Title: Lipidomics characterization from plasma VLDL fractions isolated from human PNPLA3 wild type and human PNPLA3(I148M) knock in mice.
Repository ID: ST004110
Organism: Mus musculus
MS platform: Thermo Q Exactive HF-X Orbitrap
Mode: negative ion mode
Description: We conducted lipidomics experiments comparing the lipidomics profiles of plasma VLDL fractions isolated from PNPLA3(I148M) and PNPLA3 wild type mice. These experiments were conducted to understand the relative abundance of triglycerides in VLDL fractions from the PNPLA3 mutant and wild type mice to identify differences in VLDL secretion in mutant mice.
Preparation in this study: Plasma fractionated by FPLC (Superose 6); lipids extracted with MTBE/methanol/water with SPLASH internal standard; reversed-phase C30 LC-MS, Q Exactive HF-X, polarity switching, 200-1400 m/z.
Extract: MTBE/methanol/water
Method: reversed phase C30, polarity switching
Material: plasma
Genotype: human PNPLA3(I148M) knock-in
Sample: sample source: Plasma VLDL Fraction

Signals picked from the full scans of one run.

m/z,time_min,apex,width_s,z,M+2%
245.9890,16.22,7.2e4,15,-,-
247.7960,16.24,1.0e5,15,-,-
527.4671,16.25,7.9e4,19,-,-
550.9447,16.25,7.2e4,27,-,-
228.9053,16.25,7.0e4,14,-,-
329.1585,16.25,6.6e4,14,-,-
554.8736,16.27,9.6e4,18,-,-
248.8310,16.27,9.4e4,12,-,-
343.1741,16.27,6.4e4,8,-,-
770.9608,16.28,7.6e4,10,-,-
304.9143,16.30,1.1e5,65,-,-
288.9363,16.30,9.3e4,14,-,-
793.6290,16.30,6.6e4,14,-,-
719.5870,16.31,6.5e4,8,-,-
266.9102,16.33,6.9e4,7,-,-
486.9528,16.33,6.2e4,8,-,-
414.1245,16.33,5.4e4,20,-,-
484.9548,16.34,9.2e4,34,-,-
777.6337,16.34,5.2e4,5,-,-
236.1057,16.36,8.5e4,5,-,-
203.0600,16.36,5.4e4,10,-,-
238.0078,16.37,7.5e4,18,-,-
582.9086,16.37,7.1e4,8,-,-
731.6234,16.39,8.4e4,37,-,-
262.9895,16.40,1.1e5,17,-,-
273.1205,16.40,8.1e4,8,-,-
249.1168,16.42,1.2e5,69,-,-
455.1516,16.42,1.0e5,41,-,-
467.9483,16.42,7.1e4,32,-,-
536.8642,16.43,8.1e4,11,-,-
317.9655,16.43,7.7e4,18,-,-
482.9574,16.43,6.6e4,31,-,-
399.9600,16.45,6.7e4,9,-,-
249.2143,16.46,9.8e4,11,-,-
568.8930,16.46,9.2e4,41,-,-
770.9616,16.47,9.3e4,9,-,-
237.0756,16.47,7.6e4,11,-,-
552.9423,16.47,6.1e4,18,-,-
248.7295,16.49,8.8e4,15,-,-
278.1109,16.49,7.7e4,29,-,-
